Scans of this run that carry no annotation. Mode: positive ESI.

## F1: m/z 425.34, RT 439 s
n,M/Z,Relative intensity
1,95.0859,999
2,109.1015,652
3,81.0704,633
4,137.1325,474
5,107.0858,460
6,135.1168,456
7,121.1014,445
8,123.1170,382
9,191.1793,370
10,133.1012,331
11,147.1168,315
12,161.1325,305
13,69.0705,289
14,149.1326,271
15,217.1951,253
16,119.0857,247
17,105.0702,234
18,189.1638,227

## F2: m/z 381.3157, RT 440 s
n,M/Z,Relative intensity
1,95.0861,999
2,161.1327,785
3,107.0860,741
4,163.1484,679
5,175.1483,670
6,81.0705,652
7,149.1328,647
8,121.1015,643
9,135.1171,638
10,109.1016,632
11,189.1641,580
12,133.1015,475
13,147.1171,462
14,119.0859,404
15,203.1798,373
16,123.1171,366
17,177.1640,306
18,93.0705,297

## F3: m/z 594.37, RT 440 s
n,M/Z,Relative intensity
1,211.1121,999
2,212.1155,224
3,223.1121,199
4,209.0964,197
5,279.1747,142
6,237.1277,130
7,261.1642,112
8,210.1028,93
9,265.1585,89
10,185.0965,86
11,225.1281,81
12,195.1170,76
13,199.1123,75
14,235.1482,72
15,221.1324,68
16,111.0809,65
17,213.1283,64
18,219.1172,57

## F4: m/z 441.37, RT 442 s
n,M/Z,Relative intensity
1,95.0861,999
2,109.1016,753
3,121.1016,679
4,107.0860,557
5,81.0706,483
6,177.1641,465
7,135.1171,461
8,123.1171,407
9,149.1328,389
10,133.1014,384
11,147.1171,365
12,137.1328,293
13,175.1483,292
14,119.0859,283
15,203.1796,276
16,161.1327,275
17,159.1172,260
18,93.0704,259

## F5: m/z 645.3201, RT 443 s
n,M/Z,Relative intensity
1,318.1597,999
2,233.0941,434
3,645.3196,237
4,491.2586,132
5,319.1646,127
6,275.1040,125
7,211.1123,70
8,247.1101,51
9,473.2466,49
10,234.0974,48
11,479.2592,48
12,443.2008,41
13,89.0605,27
14,293.1902,23
15,95.0860,23

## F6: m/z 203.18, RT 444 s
n,M/Z,Relative intensity
1,203.1800,999
2,147.1172,609
3,95.0862,453
4,133.1016,389
5,121.1017,279
6,109.1017,273
7,107.0861,262
8,119.0860,239
9,161.1329,221
10,105.0705,177
11,81.0706,147
12,175.1487,93
13,93.0705,83
14,69.0707,66
15,148.1206,54
16,83.0863,48
17,55.0551,47
18,123.1172,44

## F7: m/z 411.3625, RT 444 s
n,M/Z,Relative intensity
1,177.1640,999
2,95.0860,961
3,121.1015,802
4,109.1016,638
5,135.1171,554
6,107.0860,553
7,81.0705,464
8,189.1639,437
9,147.1170,397
10,203.1798,357
11,175.1484,352
12,149.1328,348
13,163.1482,332
14,133.1013,308
15,161.1327,267
16,119.0859,259
17,123.1172,240
18,93.0704,227

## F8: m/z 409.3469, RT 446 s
n,M/Z,Relative intensity
1,95.0859,999
2,189.1637,859
3,109.1014,815
4,121.1013,667
5,107.0858,521
6,147.1167,502
7,133.1012,489
8,81.0704,482
9,135.1167,434
10,203.1793,417
11,245.1897,392
12,149.1324,342
13,161.1324,340
14,123.1169,333
15,187.1480,326
16,119.0857,314
17,177.1638,295
18,163.1480,290

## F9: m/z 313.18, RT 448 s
n,M/Z,Relative intensity
1,227.1065,999
2,313.1795,750
3,57.0706,649
4,71.0861,494
5,95.0859,466
6,121.1012,299
7,163.0754,279
8,201.0906,278
9,187.0752,273
10,85.1016,270
11,69.0705,261
12,81.0704,225
13,109.1014,217
14,57.0342,209
15,295.1687,208
16,83.0861,185
17,137.0962,147
18,107.0859,142

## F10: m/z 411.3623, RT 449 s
n,M/Z,Relative intensity
1,95.0860,999
2,69.0706,936
3,81.0704,830
4,109.1016,757
5,121.1015,669
6,135.1170,528
7,107.0860,492
8,161.1326,439
9,133.1014,431
10,175.1483,424
11,83.0861,422
12,147.1169,400
13,189.1639,393
14,149.1327,358
15,123.1171,339
16,119.0858,333
17,177.1639,326
18,203.1796,304

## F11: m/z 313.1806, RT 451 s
n,M/Z,Relative intensity
1,227.1065,999
2,313.1797,568
3,57.0706,429
4,95.0859,300
5,71.0861,296
6,201.0910,267
7,85.1016,187
8,81.0704,152
9,109.1015,149
10,295.1694,122
11,57.0342,119
12,69.0705,119
13,90.0554,104
14,187.0748,100
15,83.0862,96
16,67.0549,95
17,228.1099,92
18,121.1013,87

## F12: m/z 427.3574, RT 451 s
n,M/Z,Relative intensity
1,177.1637,999
2,95.0859,969
3,121.1013,942
4,135.1169,896
5,109.1014,753
6,175.1481,697
7,107.0858,679
8,81.0704,676
9,133.1012,418
10,147.1168,396
11,137.1325,369
12,119.0857,347
13,149.1324,333
14,93.0703,319
15,187.1480,312
16,69.0705,303
17,123.1169,302
18,215.1794,298

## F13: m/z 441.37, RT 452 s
n,M/Z,Relative intensity
1,95.0861,999
2,109.1017,777
3,121.1016,528
4,123.1172,523
5,135.1170,480
6,81.0705,478
7,133.1015,472
8,107.0860,455
9,147.1170,398
10,119.0859,387
11,69.0706,357
12,161.1326,333
13,189.1641,332
14,201.1643,296
15,149.1327,293
16,203.1795,279
17,137.1328,278
18,83.0862,259

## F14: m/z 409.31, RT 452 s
n,M/Z,Relative intensity
1,95.0861,999
2,109.1016,855
3,121.1016,689
4,107.0860,613
5,189.1639,581
6,81.0705,577
7,175.1483,519
8,135.1171,512
9,187.1484,485
10,147.1171,480
11,133.1014,470
12,69.0706,456
13,177.1639,424
14,83.0861,416
15,119.0859,409
16,161.1325,383
17,201.1638,364
18,203.1797,358

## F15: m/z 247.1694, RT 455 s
n,M/Z,Relative intensity
1,201.1638,999
2,133.1013,578
3,177.0911,441
4,119.0858,386
5,159.1169,381
6,145.1012,322
7,107.0859,272
8,173.1326,192
9,95.0860,173
10,131.0856,170
11,105.0702,141
12,202.1673,136
13,93.0704,135
14,147.1167,122
15,121.1013,116
16,163.0753,106
17,161.1325,103
18,55.0550,102

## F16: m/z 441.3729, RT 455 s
n,M/Z,Relative intensity
1,95.0860,999
2,109.1016,821
3,81.0705,589
4,121.1015,585
5,107.0859,491
6,123.1171,479
7,135.1170,468
8,133.1013,425
9,147.1172,381
10,119.0859,362
11,203.1796,359
12,137.1327,356
13,69.0706,353
14,149.1328,318
15,161.1327,292
16,189.1639,276
17,63.9576,252
18,175.1482,237

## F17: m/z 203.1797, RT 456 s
n,M/Z,Relative intensity
1,203.1796,999
2,147.1169,966
3,133.1013,747
4,119.0858,611
5,161.1327,565
6,95.0860,363
7,105.0702,273
8,109.1015,260
9,107.0859,170
10,57.0706,158
11,121.1014,150
12,175.1484,114
13,81.0705,109
14,160.1245,93
15,69.0706,87
16,148.1204,74
17,55.0549,67
18,145.1011,66

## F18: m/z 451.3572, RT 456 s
n,M/Z,Relative intensity
1,163.1478,999
2,149.1323,943
3,95.0858,844
4,107.0857,686
5,135.1167,672
6,255.2103,601
7,81.0703,578
8,121.1012,514
9,391.2287,494
10,189.1636,453
11,133.1011,429
12,393.2444,397
13,147.1167,372
14,215.1791,372
15,109.1012,362
16,119.0857,362
17,187.1479,355
18,159.1167,332

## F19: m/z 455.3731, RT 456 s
n,M/Z,Relative intensity
1,95.0859,999
2,57.0705,988
3,81.0703,916
4,83.0860,816
5,69.0705,706
6,97.1015,680
7,71.0861,672
8,109.1013,575
9,121.1013,565
10,135.1168,512
11,67.0548,475
12,107.0858,410
13,85.1016,374
14,149.1324,352
15,57.0342,301
16,93.0703,285
17,123.1170,280
18,55.0549,272

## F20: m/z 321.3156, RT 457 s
n,M/Z,Relative intensity
1,69.0706,999
2,83.0861,884
3,95.0860,779
4,97.1017,713
5,81.0705,687
6,109.1016,531
7,57.0707,431
8,55.0550,419
9,121.1015,377
10,67.0549,369
11,135.1170,303
12,71.0862,267
13,111.1172,266
14,123.1171,236
15,107.0860,196
16,149.1326,193
17,93.0704,185
18,85.1017,150

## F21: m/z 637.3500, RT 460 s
n,M/Z,Relative intensity
1,571.2967,999
2,553.2857,943
3,537.2542,725
4,522.2307,583
5,573.3120,547
6,538.2611,540
7,555.2606,209
8,572.2992,176
9,554.2872,168
10,63.9576,138
11,536.2465,129
12,574.3151,123
13,523.2325,116
14,539.2656,111
15,613.3422,101
16,303.0898,80
17,255.0530,67
18,95.0864,56

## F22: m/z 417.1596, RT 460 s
n,M/Z,Relative intensity
1,417.1594,999
2,98.0975,265
3,182.1550,118
4,236.0115,46
5,81.0709,28
6,69.0709,22
7,107.0866,16
8,109.1019,16
9,133.1023,15
10,57.0708,15
11,336.1721,10
12,95.0867,9
13,400.1327,9
14,121.1022,9
15,151.0767,8
16,93.0707,8
17,83.0867,8
18,159.1181,8

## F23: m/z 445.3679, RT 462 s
n,M/Z,Relative intensity
1,191.1066,999
2,95.0859,685
3,81.0704,649
4,175.1118,643
5,287.2005,591
6,109.1015,583
7,173.0961,543
8,107.0858,457
9,69.0705,430
10,409.3469,338
11,71.0862,314
12,123.1170,297
13,57.0706,286
14,427.3566,273
15,135.1169,249
16,97.1016,247
17,269.1900,242
18,121.1014,235

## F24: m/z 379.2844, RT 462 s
n,M/Z,Relative intensity
1,179.1067,999
2,133.1013,509
3,161.0961,498
4,107.0859,392
5,135.1169,243
6,93.0703,175
7,121.0650,115
8,197.1171,72
9,180.1100,71
10,105.0701,55
11,57.0706,41
12,109.1015,40
13,137.0596,38
14,151.1117,36
15,119.0856,34
16,91.0545,31
17,95.0860,31
18,81.0703,30

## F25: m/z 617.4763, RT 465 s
n,M/Z,Relative intensity
1,617.4760,999
2,599.4650,849
3,600.4647,220
4,99.9087,40
5,612.0403,36
6,365.2038,33
7,189.8948,31

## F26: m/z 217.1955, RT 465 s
n,M/Z,Relative intensity
1,217.1954,999
2,109.1017,908
3,95.0861,722
4,161.1328,541
5,121.1016,522
6,123.1172,479
7,107.0861,419
8,147.1171,357
9,81.0705,270
10,119.0859,244
11,133.1015,184
12,105.0704,174
13,175.1485,130
14,135.1172,127
15,93.0705,121
16,69.0706,118
17,67.0550,107
18,189.1638,60

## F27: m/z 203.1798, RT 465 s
n,M/Z,Relative intensity
1,203.1798,999
2,147.1171,587
3,133.1015,580
4,95.0861,458
5,119.0860,402
6,109.1017,307
7,107.0861,281
8,161.1327,272
9,105.0704,224
10,121.1016,176
11,81.0705,163
12,175.1484,110
13,69.0706,100
14,83.0862,78
15,93.0705,71
16,55.0550,59
17,134.1048,48
18,123.1171,47

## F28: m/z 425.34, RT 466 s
n,M/Z,Relative intensity
1,95.0861,999
2,109.1017,946
3,123.1172,790
4,121.1016,771
5,135.1171,673
6,81.0706,616
7,107.0860,577
8,149.1328,497
9,175.1484,484
10,161.1328,458
11,133.1015,409
12,189.1640,404
13,163.1485,379
14,137.1328,378
15,119.0860,365
16,201.1642,362
17,229.1956,334
18,187.1484,328

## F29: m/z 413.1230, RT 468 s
n,M/Z,Relative intensity
1,192.0779,999
2,199.0388,565
3,132.0570,267
4,160.0518,245
5,191.0701,187
6,167.0701,168
7,161.0596,158
8,180.0779,121
9,131.0493,118
10,177.0545,114
11,321.0752,80
12,95.0859,78
13,81.0704,75
14,193.0814,66
15,159.0441,64
16,179.0700,63
17,209.0811,53
18,187.0386,49

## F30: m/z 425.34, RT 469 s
n,M/Z,Relative intensity
1,95.0863,999
2,109.1019,717
3,121.1018,638
4,123.1174,586
5,81.0707,569
6,135.1174,546
7,107.0862,545
8,137.1331,426
9,149.1330,412
10,161.1331,385
11,133.1019,380
12,147.1176,373
13,119.0861,370
14,175.1488,340
15,189.1648,335
16,203.1800,289
17,177.1643,281
18,187.1488,279

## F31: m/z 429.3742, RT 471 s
n,M/Z,Relative intensity
1,97.0654,999
2,311.2947,964
3,109.0653,933
4,95.0861,775
5,81.0705,526
6,109.1017,499
7,135.1171,423
8,121.1016,421
9,69.0706,393
10,191.1798,378
11,107.0862,347
12,83.0862,330
13,123.1171,322
14,149.1328,313
15,133.1015,311
16,147.1169,310
17,165.0914,274
18,189.1644,270

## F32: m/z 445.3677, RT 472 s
n,M/Z,Relative intensity
1,81.0704,999
2,95.0859,996
3,69.0705,786
4,71.0861,709
5,57.0706,677
6,85.1016,575
7,109.1014,488
8,135.1169,488
9,83.0859,485
10,107.0858,469
11,93.0703,465
12,133.1012,450
13,97.1015,433
14,147.1167,410
15,121.1015,379
16,145.1012,379
17,111.1169,340
18,161.1326,325

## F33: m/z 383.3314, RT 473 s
n,M/Z,Relative intensity
1,95.0859,999
2,121.1013,718
3,109.1014,680
4,81.0704,585
5,133.1012,565
6,163.1481,529
7,107.0858,512
8,161.1324,486
9,135.1169,473
10,149.1325,433
11,175.1481,335
12,123.1169,334
13,147.1168,323
14,189.1638,293
15,69.0705,291
16,83.0860,290
17,205.1586,261
18,201.1635,256

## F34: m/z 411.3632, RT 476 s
n,M/Z,Relative intensity
1,81.0705,999
2,95.0861,919
3,69.0706,748
4,109.1016,561
5,159.1171,500
6,145.1014,488
7,157.1016,472
8,105.0704,461
9,107.0861,456
10,93.0705,433
11,121.1016,401
12,57.0707,389
13,83.0862,381
14,133.1015,365
15,63.9614,357
16,147.1170,354
17,71.0863,342
18,135.1171,320

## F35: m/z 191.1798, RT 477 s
n,M/Z,Relative intensity
1,191.1802,999
2,121.1018,809
3,95.0863,752
4,135.1174,718
5,107.0862,445
6,109.1019,427
7,69.0708,287
8,93.0706,264
9,149.1331,203
10,83.0863,171
11,81.0707,153
12,97.1019,116
13,55.0551,90
14,123.1174,76
15,149.0827,61
16,147.1171,52
17,57.0708,49
18,79.0552,48

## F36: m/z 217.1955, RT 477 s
n,M/Z,Relative intensity
1,217.1959,999
2,161.1331,584
3,109.1019,551
4,95.0863,512
5,121.1018,506
6,147.1173,443
7,135.1174,415
8,107.0863,352
9,81.0707,343
10,133.1018,246
11,119.0862,239
12,123.1175,231
13,105.0706,219
14,175.1489,190
15,93.0707,170
16,69.0708,145
17,67.0550,95
18,64.0162,92

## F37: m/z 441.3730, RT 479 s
n,M/Z,Relative intensity
1,95.0860,999
2,69.0705,949
3,57.0706,884
4,81.0704,828
5,83.0861,814
6,109.1015,725
7,121.1014,673
8,107.0859,559
9,135.1169,559
10,97.1016,543
11,71.0861,542
12,149.1325,425
13,55.0550,396
14,123.1171,373
15,93.0704,372
16,133.1014,339
17,163.1482,325
18,147.1169,273

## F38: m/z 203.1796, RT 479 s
n,M/Z,Relative intensity
1,203.1795,999
2,95.0860,612
3,147.1169,571
4,107.0859,420
5,109.1015,382
6,133.1013,268
7,81.0704,266
8,105.0702,193
9,119.0858,193
10,161.1325,185
11,121.1014,174
12,93.0704,146
13,69.0705,99
14,175.1482,91
15,161.0822,87
16,67.0550,66
17,123.1171,65
18,148.1203,37

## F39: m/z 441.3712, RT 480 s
n,M/Z,Relative intensity
1,109.1015,999
2,69.0705,984
3,95.0860,948
4,83.0861,807
5,81.0704,766
6,121.1013,698
7,57.0706,649
8,107.0859,605
9,135.1171,583
10,97.1015,533
11,149.1324,528
12,71.0862,518
13,123.1172,433
14,161.1330,422
15,55.0551,371
16,93.0706,370
17,119.0858,359
18,67.0548,334

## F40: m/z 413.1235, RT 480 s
n,M/Z,Relative intensity
1,192.0782,999
2,199.0390,562
3,160.0519,233
4,132.0572,223
5,191.0704,187
6,167.0703,143
7,161.0597,139
8,177.0547,128
9,180.0781,125
10,131.0494,122
11,159.0443,71
12,321.0754,65
13,193.0816,62
14,187.0392,61
15,179.0704,55
16,81.0705,53
17,95.0859,51
18,69.0705,50

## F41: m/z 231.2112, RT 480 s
n,M/Z,Relative intensity
1,231.2110,999
2,147.1171,571
3,95.0860,523
4,135.1171,503
5,123.1172,437
6,109.1016,350
7,121.1016,337
8,175.1485,303
9,161.1328,298
10,107.0860,260
11,149.1327,239
12,81.0705,211
13,133.1014,169
14,119.0860,164
15,189.1639,148
16,93.0705,143
17,69.0706,129
18,105.0704,124

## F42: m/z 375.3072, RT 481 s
n,M/Z,Relative intensity
1,69.0709,999
2,249.1651,555
3,250.1725,449
4,375.3069,427
5,251.1803,305
6,83.0866,247
7,235.1494,230
8,157.1022,206
9,209.1337,194
10,223.1494,174
11,57.0710,153
12,195.1180,128
13,211.1493,109
14,197.1337,85
15,234.1419,78
16,55.0553,74
17,221.1336,73
18,95.0865,71

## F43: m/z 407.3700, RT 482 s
n,M/Z,Relative intensity
1,95.0867,999
2,109.1023,767
3,121.1022,664
4,81.0710,543
5,107.0866,526
6,135.1179,503
7,123.1178,455
8,203.1811,447
9,147.1180,417
10,133.1023,368
11,161.1337,357
12,149.1336,357
13,407.3706,356
14,189.1652,347
15,119.0865,334
16,137.1335,307
17,217.1966,292
18,175.1494,287

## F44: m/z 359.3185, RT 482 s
n,M/Z,Relative intensity
1,57.0710,999
2,71.0867,867
3,95.0867,593
4,85.1023,527
5,81.0710,329
6,109.1024,298
7,83.0867,225
8,97.1023,208
9,69.0710,204
10,67.0554,201
11,123.1181,110
12,57.0346,93
13,55.0555,92
14,111.1178,73
15,105.0708,28
16,75.0453,27
17,58.0743,23
18,99.1180,22

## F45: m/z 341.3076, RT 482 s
n,M/Z,Relative intensity
1,57.0709,999
2,71.0865,744
3,85.1022,458
4,95.0865,342
5,57.0346,273
6,81.0709,202
7,83.0865,182
8,69.0709,165
9,109.1022,147
10,97.1022,135
11,67.0552,129
12,55.0553,98
13,341.3082,85
14,123.1178,72
15,89.0607,58
16,63.9667,49
17,111.1178,37
18,103.0762,34

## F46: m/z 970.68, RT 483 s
n,M/Z,Relative intensity
1,970.6774,999
2,715.3583,6

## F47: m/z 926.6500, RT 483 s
n,M/Z,Relative intensity
1,926.6479,999
2,925.6440,976

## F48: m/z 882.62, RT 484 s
n,M/Z,Relative intensity
1,881.6177,999
2,882.6210,940

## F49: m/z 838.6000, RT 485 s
n,M/Z,Relative intensity
1,837.5937,999
2,838.5973,908
3,838.9200,5

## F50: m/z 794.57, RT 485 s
n,M/Z,Relative intensity
1,793.5661,999
2,794.5693,817

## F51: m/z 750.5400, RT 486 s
n,M/Z,Relative intensity
1,749.5389,999
2,750.5424,761

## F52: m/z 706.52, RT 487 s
n,M/Z,Relative intensity
1,705.5137,999
2,706.5171,987

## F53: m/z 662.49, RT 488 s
n,M/Z,Relative intensity
1,661.4867,999
2,662.4902,788

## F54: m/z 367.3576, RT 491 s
n,M/Z,Relative intensity
1,57.0707,999
2,71.0862,794
3,69.0706,736
4,83.0861,627
5,97.1017,541
6,81.0705,461
7,85.1018,454
8,95.0861,417
9,121.1014,340
10,135.1170,323
11,149.1326,256
12,109.1016,249
13,107.0860,235
14,55.0549,231
15,63.9079,195
16,67.0549,193
17,97.0653,192
18,93.0705,191

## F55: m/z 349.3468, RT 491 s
n,M/Z,Relative intensity
1,69.0706,999
2,83.0861,904
3,95.0860,806
4,97.1017,783
5,81.0705,664
6,109.1016,490
7,57.0707,487
8,55.0550,425
9,67.0549,379
10,121.1015,310
11,71.0862,303
12,111.1172,277
13,135.1170,238
14,123.1171,214
15,107.0859,169
16,85.1018,159
17,93.0704,148
18,149.1326,132

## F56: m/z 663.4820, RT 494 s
n,M/Z,Relative intensity
1,663.4810,999
2,64.0798,86
3,351.2139,9
4,589.4440,8
5,81.0704,7
6,520.7196,6
7,344.0216,6
8,136.0416,6
9,61.0854,6

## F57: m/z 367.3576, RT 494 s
n,M/Z,Relative intensity
1,57.0706,999
2,71.0861,707
3,69.0705,663
4,83.0861,630
5,81.0704,539
6,95.0859,512
7,97.1016,451
8,135.1168,361
9,85.1015,356
10,121.1013,335
11,149.1325,306
12,63.9808,302
13,93.0701,290
14,107.0859,273
15,109.1015,261
16,55.0550,221
17,63.9771,208
18,67.0547,203

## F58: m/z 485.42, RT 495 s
n,M/Z,Relative intensity
1,83.0860,999
2,111.0807,433
3,69.0705,303
4,129.0911,281
5,55.0549,254
6,57.0706,236
7,71.0860,205
8,95.0857,195
9,97.1016,165
10,81.0705,152
11,109.1015,126
12,135.1167,124
13,85.1016,113
14,93.0703,107
15,121.1012,105
16,111.1171,88
17,149.1323,85
18,67.0547,68

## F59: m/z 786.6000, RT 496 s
n,M/Z,Relative intensity
1,311.2941,999
2,89.0601,215
3,312.2974,118
4,184.0732,111
5,133.0858,62

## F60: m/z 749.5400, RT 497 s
n,M/Z,Relative intensity
1,749.5330,999
2,81.0703,23
3,95.0859,20
4,109.1012,15
5,121.1012,14
6,464.2520,13
7,107.0859,11
8,236.1496,11
9,119.0856,10
10,93.0703,9
11,135.1170,9
12,463.2510,9
13,147.1171,9
14,161.1324,8
15,69.0704,8
16,67.0548,7
17,105.0703,7
18,123.1168,7

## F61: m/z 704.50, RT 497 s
n,M/Z,Relative intensity
1,704.4993,999
2,419.2244,38
3,420.2279,10

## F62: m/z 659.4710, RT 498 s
n,M/Z,Relative intensity
1,659.4705,999
2,375.1990,30
3,376.2033,5

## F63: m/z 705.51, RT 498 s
n,M/Z,Relative intensity
1,705.5092,999
2,420.2303,12
3,419.2256,12
4,95.0861,7

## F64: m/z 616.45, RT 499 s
n,M/Z,Relative intensity
1,616.4479,999
2,331.1729,30
3,332.1769,8

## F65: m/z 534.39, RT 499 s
n,M/Z,Relative intensity
1,177.0549,999
2,145.0286,436
3,178.0583,170
4,146.0318,63
5,117.0339,36

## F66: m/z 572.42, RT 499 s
n,M/Z,Relative intensity
1,572.4222,999
2,287.1470,27
3,288.1512,8

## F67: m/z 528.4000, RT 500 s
n,M/Z,Relative intensity
1,528.3958,999
2,243.1206,30

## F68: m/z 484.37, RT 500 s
n,M/Z,Relative intensity
1,484.3694,999
2,199.0945,16

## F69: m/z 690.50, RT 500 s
n,M/Z,Relative intensity
1,690.5006,999
2,581.9495,36
3,410.3951,32
4,256.1104,32
5,68.9396,29
6,100.0261,27
7,319.3713,24
8,172.8483,24
9,257.9654,23
10,238.9242,23
11,82.0848,23

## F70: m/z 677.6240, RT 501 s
n,M/Z,Relative intensity
1,109.1016,999
2,95.0861,834
3,81.0705,579
4,107.0859,567
5,121.1015,507
6,135.1171,506
7,147.1170,450
8,123.1171,448
9,149.1327,422
10,133.1014,412
11,161.1327,360
12,93.0704,321
13,69.0705,279
14,119.0859,274
15,105.0703,244
16,159.1169,241
17,189.1641,225
18,203.1796,209

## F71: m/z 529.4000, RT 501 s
n,M/Z,Relative intensity
1,529.4043,999
2,63.9429,37
3,243.1206,13

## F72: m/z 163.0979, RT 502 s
n,M/Z,Relative intensity
1,163.0978,999
2,122.0715,897
3,54.0346,696
4,81.0453,654
5,136.0870,360
6,113.9640,191
7,95.0608,108
8,107.0859,86
9,121.0639,82
10,123.0803,71
11,121.0763,69
12,97.0765,44
13,120.0559,43
14,146.0712,40
15,82.0532,40
16,131.9744,39
17,72.9378,38
18,140.0822,38

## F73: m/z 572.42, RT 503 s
n,M/Z,Relative intensity
1,572.4213,999
2,287.1470,38
3,95.0861,14
4,109.1016,14
5,81.0704,13
6,121.1015,13
7,89.0602,12
8,107.0859,12

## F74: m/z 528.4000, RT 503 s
n,M/Z,Relative intensity
1,528.3956,999
2,243.1210,22
3,89.0601,18

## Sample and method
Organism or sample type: Euphorbiaceae
MS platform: Q-Exactive Plus
Preparation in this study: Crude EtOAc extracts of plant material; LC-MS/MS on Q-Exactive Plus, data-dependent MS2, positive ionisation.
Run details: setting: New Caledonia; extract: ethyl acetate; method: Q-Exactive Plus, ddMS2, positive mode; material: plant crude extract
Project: New Caledonian Euphorbiaceae part2
Accession: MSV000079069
